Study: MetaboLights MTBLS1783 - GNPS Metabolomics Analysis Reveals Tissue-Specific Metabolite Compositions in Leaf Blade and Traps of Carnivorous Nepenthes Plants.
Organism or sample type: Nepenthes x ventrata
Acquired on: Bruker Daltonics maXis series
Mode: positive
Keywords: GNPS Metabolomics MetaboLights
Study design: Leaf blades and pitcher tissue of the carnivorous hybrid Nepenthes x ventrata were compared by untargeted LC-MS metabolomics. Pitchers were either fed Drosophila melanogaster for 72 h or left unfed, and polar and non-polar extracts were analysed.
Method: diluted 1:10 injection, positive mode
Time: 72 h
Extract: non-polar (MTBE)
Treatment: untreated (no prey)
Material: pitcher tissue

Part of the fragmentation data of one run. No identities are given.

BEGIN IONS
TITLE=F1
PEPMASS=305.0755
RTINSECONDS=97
202.0133 100
212.0072 48
204.0125 33
184.0008 25
146.9629 17
136.9651 15
193.9986 13
214.0066 13
109.9668 11
138.9585 9
119.9598 9
157.9126 9
305.0734 7
45.0345 7
123.1146 7
79.9542 6
104.9896 6
91.9535 5
END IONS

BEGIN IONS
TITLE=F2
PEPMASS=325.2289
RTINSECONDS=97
86.0962 100
91.0548 73
233.1615 24
84.0794 18
98.9842 14
234.1691 13
86.1221 10
107.0965 9
258.9128 8
199.9959 7
END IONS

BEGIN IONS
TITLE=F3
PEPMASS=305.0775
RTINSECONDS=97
202.0133 100
212.0095 45
305.0781 23
214.0086 16
91.9555 14
203.0164 13
109.9648 12
146.9591 8
119.9620 8
93.9530 8
175.9887 7
204.0114 7
72.0463 6
110.1043 6
90.9739 6
185.9996 6
146.9984 5
212.0422 5
END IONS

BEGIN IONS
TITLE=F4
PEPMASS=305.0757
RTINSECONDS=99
202.0133 100
212.0087 74
204.0123 39
109.9661 27
136.9659 18
214.0081 17
305.0774 17
184.0022 12
193.9979 12
146.9603 10
91.9555 10
213.0105 9
91.0523 7
164.9734 7
203.0166 6
123.9824 6
119.9617 6
121.9612 6
END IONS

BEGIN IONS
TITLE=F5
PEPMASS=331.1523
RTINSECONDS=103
122.0810 100
210.0788 76
211.0842 11
229.8920 10
70.9586 10
104.0724 9
204.8872 8
290.9080 7
100.0471 7
200.8762 7
100.0794 7
104.0596 6
142.9486 6
240.9047 6
56.0471 5
176.8607 5
179.8793 5
230.8952 5
END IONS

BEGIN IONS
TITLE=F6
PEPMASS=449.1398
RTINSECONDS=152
449.1407 100
287.0542 56
287.0878 11
407.0974 9
288.0550 7
178.1129 4
153.0184 3
108.0429 3
245.0388 3
129.0556 3
400.9752 3
83.0845 2
213.0471 2
120.8671 2
393.2005 2
END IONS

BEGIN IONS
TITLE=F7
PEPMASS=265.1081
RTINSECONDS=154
177.0547 100
163.0388 18
178.0631 13
107.0499 13
121.0656 12
107.0135 11
205.0498 11
135.0421 10
137.0239 9
223.0627 9
69.0691 8
247.1502 8
122.0576 7
138.0244 7
165.0450 7
77.0374 7
109.0301 6
121.0404 6
END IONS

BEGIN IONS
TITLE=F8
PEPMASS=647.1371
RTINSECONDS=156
139.0383 100
273.0751 34
123.0451 30
153.0191 15
177.0549 14
151.0399 11
154.0211 10
357.0609 10
90.0350 8
207.0567 6
274.0800 6
140.0445 6
442.0029 5
81.0344 5
52.0650 5
205.0490 4
123.0651 4
273.1220 4
END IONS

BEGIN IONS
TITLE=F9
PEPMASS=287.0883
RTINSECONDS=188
287.0864 100
245.0439 41
89.0617 11
72.0467 8
62.9988 7
182.1238 7
137.0961 7
160.9783 7
149.1000 7
120.9411 6
212.1463 6
209.0767 6
249.2633 6
88.0743 5
164.9842 4
END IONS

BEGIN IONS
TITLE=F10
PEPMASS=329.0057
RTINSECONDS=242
98.9837 100
173.1188 10
209.0941 10
123.0805 9
174.9925 9
301.1686 9
86.0606 8
116.9940 8
211.1712 7
174.1308 6
158.0933 5
152.0889 5
162.8273 5
96.9201 5
226.1870 4
END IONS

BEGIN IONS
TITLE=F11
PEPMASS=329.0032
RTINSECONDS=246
98.9839 100
123.0811 10
45.0369 10
87.1005 8
118.0824 8
263.0953 8
45.9246 7
238.1298 6
133.0820 6
168.0555 5
99.0115 5
327.0711 4
END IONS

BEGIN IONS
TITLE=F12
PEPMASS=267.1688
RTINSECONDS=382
98.9836 100
57.0699 14
116.9966 11
166.0660 10
97.0640 8
206.9382 8
164.0408 7
168.0730 6
211.0980 6
90.9765 6
250.1923 6
191.1047 4
END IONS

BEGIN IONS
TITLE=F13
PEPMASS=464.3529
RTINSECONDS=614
171.1378 100
57.0690 15
99.1145 11
104.9913 7
224.9145 6
101.0590 6
127.1086 6
193.1448 6
73.0268 5
172.1394 5
172.2153 5
338.9012 4
399.8107 3
END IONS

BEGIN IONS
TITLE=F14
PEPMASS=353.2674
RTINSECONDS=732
353.2663 100
86.0971 63
91.0542 37
71.0845 13
64.9761 10
69.0706 10
109.0981 10
164.9219 9
218.0018 8
348.8139 7
179.9791 7
296.8686 7
183.1069 5
END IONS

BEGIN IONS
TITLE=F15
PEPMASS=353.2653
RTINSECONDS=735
353.2648 100
86.0954 18
80.9475 9
91.0557 8
123.0541 4
263.1417 4
100.9527 3
68.9948 3
203.0948 3
108.0779 3
88.9757 2
115.0707 2
90.9751 2
274.9843 2
258.8914 2
295.2835 2
END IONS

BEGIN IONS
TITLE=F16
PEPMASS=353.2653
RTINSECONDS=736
353.2669 100
91.0531 12
90.9758 5
86.0947 3
218.9236 3
263.1400 3
335.1894 3
178.0842 3
247.1451 2
214.0404 2
END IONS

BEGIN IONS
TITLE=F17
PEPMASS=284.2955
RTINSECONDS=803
284.2922 100
100.0744 10
46.0648 10
72.0520 8
79.0539 8
85.0728 7
96.0799 7
149.1333 7
237.2501 7
80.9466 7
87.0691 6
137.0995 6
57.0343 6
145.0992 6
69.0756 6
99.0433 6
81.0685 6
156.1352 6
END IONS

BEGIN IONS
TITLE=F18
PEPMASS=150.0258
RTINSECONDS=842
121.0379 100
65.0388 66
93.0326 22
150.0244 16
122.0949 14
45.0322 14
121.0695 11
53.0030 11
76.9443 9
122.0323 8
END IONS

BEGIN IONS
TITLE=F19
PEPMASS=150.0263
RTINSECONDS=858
65.0392 100
121.0362 64
93.0345 22
150.0265 17
122.0451 12
74.0157 10
111.0419 10
105.0338 9
45.0333 8
81.9995 5
END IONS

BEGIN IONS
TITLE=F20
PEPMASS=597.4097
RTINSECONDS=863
597.4156 100
569.1310 10
71.0921 8
463.0866 7
263.0857 7
45.0322 6
203.0497 6
291.1141 6
309.8914 6
172.9791 6
271.0201 5
363.0418 5
543.3245 5
488.4017 5
225.1637 4
END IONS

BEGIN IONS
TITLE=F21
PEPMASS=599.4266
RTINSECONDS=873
599.4310 100
597.4185 16
60.0625 8
592.3922 7
137.0536 7
417.3206 6
597.4790 6
90.9799 6
55.0533 6
229.1896 6
203.0524 5
119.0844 5
163.0759 5
97.1022 5
228.2007 4
226.9509 4
241.0911 4
153.0509 3
END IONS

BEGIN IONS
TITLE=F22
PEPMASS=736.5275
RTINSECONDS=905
736.5336 100
59.0603 16
90.9773 11
250.1097 10
128.9554 9
155.0881 8
216.9193 8
399.1765 8
517.2164 7
600.8063 6
716.9689 6
218.9250 6
226.9504 6
719.3370 6
523.3210 5
596.0472 5
365.0894 5
565.3541 5
END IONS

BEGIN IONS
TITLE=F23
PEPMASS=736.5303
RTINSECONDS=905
736.5344 100
216.9296 11
320.2596 8
104.9912 8
483.3059 7
551.1993 6
666.6648 6
623.8284 5
482.2941 4
191.1241 4
479.8768 4
426.2945 4
706.4535 4
END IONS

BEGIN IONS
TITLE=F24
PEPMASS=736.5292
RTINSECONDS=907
736.5327 100
172.9816 4
95.0113 4
219.1021 3
482.2993 3
301.0671 3
666.8267 3
135.1243 3
386.1336 3
287.2388 3
375.1786 2
202.0437 2
589.6505 2
248.8701 2
531.9183 2
734.5260 2
510.2975 2
END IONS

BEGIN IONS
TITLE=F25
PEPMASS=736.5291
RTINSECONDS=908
736.5358 100
482.3153 4
202.0460 4
85.1006 4
158.0499 4
129.0536 3
308.2608 3
315.0988 3
691.2045 3
71.0477 3
237.1459 3
633.3662 3
99.0451 3
424.8804 3
538.4274 3
203.0479 3
125.0607 2
87.0459 2
END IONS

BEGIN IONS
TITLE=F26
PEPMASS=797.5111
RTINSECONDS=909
797.5140 100
519.2913 48
520.2958 32
335.2607 14
85.0295 9
243.0827 7
521.3008 7
109.0296 6
177.1304 5
91.0428 5
95.0842 5
519.4141 5
143.0693 5
243.0526 5
97.0636 4
333.2487 4
69.0319 4
73.0273 4
END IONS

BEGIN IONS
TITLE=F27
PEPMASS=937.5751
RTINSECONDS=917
535.0258 100
681.3427 96
350.1052 94
91.0376 67
258.1973 63
659.3884 57
366.1053 56
748.3856 52
737.5229 50
569.1783 46
575.4865 41
END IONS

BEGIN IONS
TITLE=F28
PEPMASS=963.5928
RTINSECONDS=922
963.6056 100
683.3600 11
81.0686 8
879.5021 7
432.8701 7
665.3438 6
421.2928 6
684.3632 5
683.2136 4
881.5060 4
END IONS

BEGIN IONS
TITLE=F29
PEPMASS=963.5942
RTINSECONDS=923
683.3691 100
684.3619 96
260.2070 68
218.9210 63
339.2947 52
575.3979 46
279.2313 45
365.1053 42
801.5327 38
685.3749 34
854.1149 30
END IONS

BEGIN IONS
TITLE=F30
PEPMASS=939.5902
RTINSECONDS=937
939.6039 100
683.3690 18
91.0367 5
683.3228 4
255.2383 4
655.6859 4
242.9753 4
937.6157 4
365.1319 4
347.1028 3
421.0179 3
597.5097 3
778.5299 3
659.3588 3
365.1063 2
937.1888 2
END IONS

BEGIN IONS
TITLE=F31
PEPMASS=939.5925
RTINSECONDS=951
939.6037 100
683.3610 15
240.9627 14
813.5021 12
521.3084 12
659.3569 12
804.5593 12
465.2447 10
601.5001 10
99.0444 8
805.5517 8
814.5064 7
802.5137 7
483.3386 7
684.3593 6
497.2993 5
END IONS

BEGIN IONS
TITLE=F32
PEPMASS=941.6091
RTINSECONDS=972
941.6212 100
659.3698 14
685.3824 11
91.0401 9
578.5225 8
686.4021 7
780.5704 7
339.2941 7
198.9742 6
686.3668 6
647.2109 5
688.3854 5
781.5507 5
805.5599 5
281.0966 5
939.6339 5
324.2132 4
601.1940 4
END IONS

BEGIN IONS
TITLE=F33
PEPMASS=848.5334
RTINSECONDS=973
146.9825 100
597.4849 61
781.5590 44
721.4827 42
780.5429 32
575.5043 27
722.4714 25
576.5101 15
439.2234 13
724.4906 13
723.5088 12
86.0992 11
515.2538 10
598.4835 9
599.4979 9
435.4166 9
465.2378 9
415.2196 8
END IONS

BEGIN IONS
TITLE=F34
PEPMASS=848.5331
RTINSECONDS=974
146.9801 100
597.4866 71
780.5542 48
722.4789 43
86.0943 40
576.5087 34
598.4915 31
721.4721 27
782.5579 22
781.5491 19
848.5456 18
575.5087 15
123.1161 14
723.4936 9
789.9362 9
348.1494 8
465.2437 8
782.8774 7
END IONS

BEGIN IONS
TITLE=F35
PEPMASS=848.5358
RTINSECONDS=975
146.9817 100
721.4771 42
597.4883 38
848.5338 35
780.5518 24
781.5548 24
86.0956 23
722.4815 16
575.4964 15
420.2571 12
782.5515 12
147.9846 11
123.1184 10
697.5096 9
343.0725 8
576.5103 8
502.3368 7
598.4822 7
END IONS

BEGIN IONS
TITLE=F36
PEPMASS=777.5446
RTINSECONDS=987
777.5520 100
146.9814 32
497.3103 23
175.1483 13
521.3047 13
226.9494 13
498.3199 12
597.4749 11
125.0941 11
184.0733 11
522.3206 10
123.9121 10
365.1493 9
269.9439 8
337.2806 8
145.0465 8
215.1535 7
598.4860 7
END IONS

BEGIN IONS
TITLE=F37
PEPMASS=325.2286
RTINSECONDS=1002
91.0547 100
86.0959 92
98.9838 49
325.2279 14
95.0507 13
174.9888 12
116.9922 10
153.0720 9
119.0847 9
134.0976 9
92.0576 7
231.0968 7
233.1662 6
END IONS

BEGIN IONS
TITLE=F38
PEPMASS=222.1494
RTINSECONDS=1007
91.0549 100
92.0568 19
124.0736 14
59.0513 12
177.0536 10
99.0813 10
159.1155 9
121.1009 9
134.9925 7
166.0951 6
98.0673 6
164.1051 6
79.0531 5
END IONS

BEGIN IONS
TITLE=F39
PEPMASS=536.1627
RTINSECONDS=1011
281.0507 100
299.0627 30
149.0431 20
326.9643 18
73.0474 16
265.0160 14
503.1037 13
207.0350 10
221.0841 9
519.1461 9
147.0694 7
415.0416 7
399.0062 7
504.1154 7
301.0547 6
283.2676 6
151.0417 6
203.0685 6
END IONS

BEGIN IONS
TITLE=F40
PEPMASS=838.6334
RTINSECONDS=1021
838.6408 100
245.1921 5
779.7361 4
133.0996 4
409.8944 4
133.0843 4
193.1941 4
122.0822 4
634.7988 3
488.8416 3
562.7734 3
723.4843 3
500.3005 3
454.2435 3
475.2114 2
467.3071 2
528.3146 2
END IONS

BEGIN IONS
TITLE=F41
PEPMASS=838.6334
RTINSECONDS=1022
838.6391 100
90.9745 9
328.1199 8
545.3050 5
225.1859 5
525.8878 5
470.0700 4
565.5210 4
785.3346 4
86.0947 4
146.9807 4
405.2447 4
836.3098 4
658.5608 3
END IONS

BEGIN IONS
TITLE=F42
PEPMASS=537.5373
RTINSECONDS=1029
282.2777 100
537.5359 30
299.3048 20
283.2813 19
281.2944 19
99.0437 10
133.0845 10
184.9743 10
45.0395 9
221.0848 9
504.1104 8
267.0011 8
148.1248 8
90.9748 7
302.0638 7
369.1528 7
281.0459 7
253.2651 6
END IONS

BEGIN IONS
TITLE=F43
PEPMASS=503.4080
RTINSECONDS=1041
177.0551 100
195.0658 80
145.0272 27
196.0674 17
71.0863 16
85.0995 9
99.0449 8
263.1635 8
178.0557 7
147.0676 7
80.9456 6
259.9915 6
221.1170 6
209.1184 6
308.1476 6
279.1501 6
179.0635 6
503.4113 5
END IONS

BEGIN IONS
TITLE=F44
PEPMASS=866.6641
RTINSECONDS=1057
866.6720 100
576.8661 10
489.2533 10
604.3875 9
374.9041 7
172.9806 7
226.9490 6
524.9800 6
169.0456 6
737.4971 6
499.3027 5
262.2493 5
526.8124 5
390.9621 5
675.3171 5
500.3200 4
END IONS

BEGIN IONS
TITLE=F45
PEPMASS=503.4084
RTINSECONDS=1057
177.0549 100
195.0654 43
145.0282 30
178.0573 11
196.0661 8
149.0590 7
71.0856 7
179.0589 5
146.0327 5
114.0893 4
490.8585 4
57.0775 4
161.0917 3
164.9193 3
161.0580 3
57.0688 3
216.9308 3
85.0930 3
END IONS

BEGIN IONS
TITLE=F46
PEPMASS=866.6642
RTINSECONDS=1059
866.6735 100
295.0186 6
376.9691 6
802.8524 6
501.3237 5
686.6193 5
605.5562 5
662.9043 5
260.1718 5
289.1017 5
718.7764 4
561.2826 4
480.1928 3
695.8710 3
END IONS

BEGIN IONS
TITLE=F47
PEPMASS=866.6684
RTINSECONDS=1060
866.6762 100
240.9659 17
241.9686 8
491.2624 7
864.2015 7
138.0647 7
464.7888 6
600.5057 6
410.8608 6
149.1286 5
849.7812 5
471.2788 4
547.3688 4
627.5196 4
END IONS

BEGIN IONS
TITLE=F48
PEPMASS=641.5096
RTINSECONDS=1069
641.5135 100
46.0649 11
376.2364 11
367.0353 10
133.0871 10
336.9294 10
91.0525 9
218.9274 9
270.1838 8
337.2760 8
246.9367 8
251.1293 7
137.0063 7
171.1004 7
371.8710 6
599.0493 5
424.8842 5
END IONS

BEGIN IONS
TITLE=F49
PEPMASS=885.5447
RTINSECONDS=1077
607.2514 100
547.2336 100
606.2449 45
885.5532 32
548.2397 32
608.2585 26
547.2810 8
579.2531 8
519.2391 8
520.2338 7
609.2520 6
59.0603 6
323.8616 6
478.2386 5
216.9194 5
608.8780 5
858.5576 5
608.0118 5
END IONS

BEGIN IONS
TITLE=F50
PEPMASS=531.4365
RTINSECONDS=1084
177.0548 100
195.0654 61
145.0280 42
178.0586 13
149.0615 10
124.0143 9
147.0315 9
161.0952 8
177.1086 8
141.1665 8
107.0859 7
327.0104 7
481.4834 7
219.1730 7
529.4728 7
376.2993 7
172.9791 6
158.1807 5
END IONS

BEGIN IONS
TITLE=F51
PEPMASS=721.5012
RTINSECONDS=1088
59.0605 100
721.5108 20
59.0864 11
116.0798 9
151.0517 6
594.8000 6
242.9732 6
158.9641 5
109.0977 5
348.2433 4
607.3856 4
120.9623 4
457.1512 4
469.3515 4
576.9442 4
551.3253 4
230.9442 3
664.4460 3
END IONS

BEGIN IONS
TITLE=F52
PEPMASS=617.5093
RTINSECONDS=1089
617.5105 100
45.0366 13
151.1846 11
411.3389 11
67.0543 10
179.1451 10
183.1718 10
89.0595 10
227.2105 9
99.0408 8
267.0222 8
284.9882 8
314.2774 7
228.2085 6
END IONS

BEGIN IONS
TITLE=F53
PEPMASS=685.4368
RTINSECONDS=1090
685.4360 100
147.0646 29
341.0200 20
221.0879 20
430.0922 19
355.0768 18
400.9863 15
356.0669 14
356.0885 12
429.0843 12
91.0595 12
189.1297 12
642.3620 11
67.0533 11
335.1131 10
225.0408 10
75.0423 9
237.9792 9
END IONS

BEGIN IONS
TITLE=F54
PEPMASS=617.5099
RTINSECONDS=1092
617.5145 100
615.4946 11
95.0852 9
321.8545 9
97.0621 8
137.1314 8
615.6053 8
64.9784 7
289.1002 7
158.9626 7
458.8482 6
557.7836 6
313.2768 6
318.9908 6
341.8922 6
549.3834 6
538.2390 5
490.3549 5
END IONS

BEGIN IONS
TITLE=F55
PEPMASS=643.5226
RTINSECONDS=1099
643.5258 100
337.2768 13
229.2056 12
341.3052 10
181.0911 9
371.0854 9
420.3057 9
318.1338 9
312.0046 9
171.0135 8
200.0699 8
228.2084 8
548.3450 7
162.9403 7
512.3975 6
216.1201 6
585.4402 6
446.3425 5
END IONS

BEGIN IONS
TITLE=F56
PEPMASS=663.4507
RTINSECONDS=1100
495.2652 100
439.2039 93
663.4522 41
496.2697 41
440.2061 26
383.1416 22
384.1458 14
551.3267 13
307.1110 10
607.3938 9
57.0691 8
327.0881 8
111.1173 7
553.3263 7
278.9381 7
59.0611 6
441.2129 6
147.1168 6
END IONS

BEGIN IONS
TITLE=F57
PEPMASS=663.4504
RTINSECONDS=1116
495.2661 100
439.2028 76
663.4556 35
383.1451 32
496.2687 23
551.3285 17
607.3958 15
440.2045 14
57.0697 13
251.0503 8
275.0896 8
384.1401 6
439.8991 6
608.3873 6
58.0742 5
439.2446 5
530.2609 5
139.0238 5
END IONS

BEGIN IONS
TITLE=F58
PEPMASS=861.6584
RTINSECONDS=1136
861.6599 100
465.2829 17
466.3022 10
184.1395 9
302.8914 8
533.8259 8
660.2476 8
805.7264 8
340.1214 7
374.2359 6
745.5570 5
END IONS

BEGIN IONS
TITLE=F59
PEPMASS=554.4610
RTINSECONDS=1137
554.4670 100
64.9768 56
221.0820 55
59.0584 53
81.0710 53
121.1013 51
90.9752 45
449.2213 42
124.0401 39
159.0784 39
125.0973 37
190.1333 37
374.8702 35
223.1301 33
334.9647 31
539.4088 27
263.1586 22
END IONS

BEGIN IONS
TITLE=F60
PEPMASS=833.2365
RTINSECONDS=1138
355.0717 100
221.0819 72
266.9957 42
356.0735 36
833.2402 35
167.0561 35
147.0676 33
225.0428 28
239.0957 27
415.0359 26
360.0265 25
359.0329 25
341.0200 21
73.0477 21
267.9990 20
285.0098 19
281.0499 19
149.0438 18
END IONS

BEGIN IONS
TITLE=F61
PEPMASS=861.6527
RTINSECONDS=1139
861.6617 100
465.2794 14
434.9426 9
474.1481 6
334.9018 6
277.9439 6
214.9669 6
734.8110 5
200.9517 5
237.1109 5
385.0221 5
860.0850 5
639.4857 4
END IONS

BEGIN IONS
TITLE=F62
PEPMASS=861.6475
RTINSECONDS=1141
215.1821 100
231.2103 98
322.1613 96
100.0748 84
197.0843 82
466.2853 78
165.0133 61
465.2870 49
97.1024 47
459.0914 45
576.2811 43
554.9692 39
END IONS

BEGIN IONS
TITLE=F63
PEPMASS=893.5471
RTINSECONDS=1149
539.2420 100
540.2457 34
893.5501 14
541.2469 9
614.2448 9
616.2651 8
615.2565 7
555.2520 6
258.8773 5
353.0245 5
426.8677 4
538.2286 4
542.2128 4
543.2327 4
226.9547 3
539.0621 3
572.5706 3
470.8899 3
END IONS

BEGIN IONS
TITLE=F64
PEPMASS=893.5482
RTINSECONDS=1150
539.2407 100
540.2424 25
893.5578 17
615.2564 11
583.2382 5
616.2675 5
614.2553 4
538.2283 4
541.2417 4
164.9237 2
542.2323 2
END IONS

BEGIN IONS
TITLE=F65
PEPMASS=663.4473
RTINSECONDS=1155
495.2659 100
663.4570 33
439.2040 30
496.2711 19
383.1417 14
607.3939 12
440.2116 10
327.0712 9
551.3280 9
151.1476 8
251.0363 6
608.4035 6
80.9478 6
197.1322 5
390.9653 5
661.5296 5
106.9507 5
363.1736 5
END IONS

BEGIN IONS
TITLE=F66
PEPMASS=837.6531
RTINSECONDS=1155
837.6592 100
723.4682 21
392.4009 11
121.1013 10
218.1981 10
401.9980 9
439.8585 9
432.0881 8
111.1157 8
327.2018 8
835.2459 8
59.0592 8
217.0789 7
441.2857 7
702.8729 6
650.6116 6
373.1021 5
834.2530 5
END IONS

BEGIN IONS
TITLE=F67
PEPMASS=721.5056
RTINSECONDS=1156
59.0608 100
57.0716 12
90.9760 8
283.2463 7
128.9534 7
257.1868 7
132.9870 6
80.9472 6
296.9061 6
552.3387 6
102.9871 6
337.2729 5
721.5127 5
189.0522 5
310.9910 4
719.3909 4
619.5036 4
END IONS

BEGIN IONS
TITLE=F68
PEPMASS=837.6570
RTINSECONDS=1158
837.6564 100
441.2804 10
517.2773 8
361.3040 7
91.0553 7
301.0639 7
240.9774 5
398.3897 5
379.1862 5
438.8848 4
677.4563 4
381.2579 4
END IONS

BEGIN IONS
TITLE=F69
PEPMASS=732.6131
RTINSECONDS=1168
120.9953 100
102.9845 22
85.1143 13
463.2992 13
673.4186 9
96.1037 8
257.9563 8
85.1005 8
716.5862 7
104.9856 7
445.3278 7
475.2289 7
71.0959 7
445.2955 7
458.9458 7
316.9510 7
175.0076 6
141.1279 6
END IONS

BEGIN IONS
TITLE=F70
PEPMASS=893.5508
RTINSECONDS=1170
539.2408 100
540.2448 54
615.2487 27
541.2587 17
893.5607 12
539.6724 11
240.9674 11
200.9494 11
570.2709 10
571.2750 8
295.2435 8
616.2635 8
301.2141 7
614.2466 7
795.5491 7
383.3723 6
758.8469 6
236.8885 6
END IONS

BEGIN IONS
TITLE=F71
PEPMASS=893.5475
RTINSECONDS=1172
539.2392 100
540.2461 50
615.2535 23
277.2073 9
616.2614 8
584.2379 7
227.9553 7
242.9309 7
540.3545 7
360.1564 7
292.9400 6
223.1363 6
287.1599 6
484.8396 6
60.0810 5
220.9191 5
301.0169 5
541.2721 5
END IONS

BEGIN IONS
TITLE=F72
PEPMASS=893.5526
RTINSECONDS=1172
539.2417 100
893.5425 25
615.2572 23
540.2413 20
682.3425 12
616.2662 11
107.9663 10
240.9658 9
105.0678 9
200.9835 9
177.1614 9
648.0829 9
89.0603 7
614.3673 7
648.8827 7
570.2674 6
538.2742 6
597.4954 6
END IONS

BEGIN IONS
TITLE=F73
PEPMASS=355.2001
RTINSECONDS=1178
91.0535 100
86.0958 69
355.2020 29
87.0990 13
263.1414 9
82.9457 7
83.0867 7
188.1246 7
248.1502 6
52.0749 6
134.0609 6
85.0981 6
57.0725 5
58.0715 5
188.0687 5
113.0812 5
121.0970 5
84.0806 5
END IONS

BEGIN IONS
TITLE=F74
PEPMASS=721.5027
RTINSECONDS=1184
59.0611 100
60.0586 14
57.0687 10
191.0283 10
231.0768 9
489.8053 9
104.9912 8
226.9474 8
293.0296 8
216.9217 8
507.8664 8
721.5054 8
297.0791 7
451.9474 7
225.0439 7
556.8627 7
393.1489 7
436.8950 6
END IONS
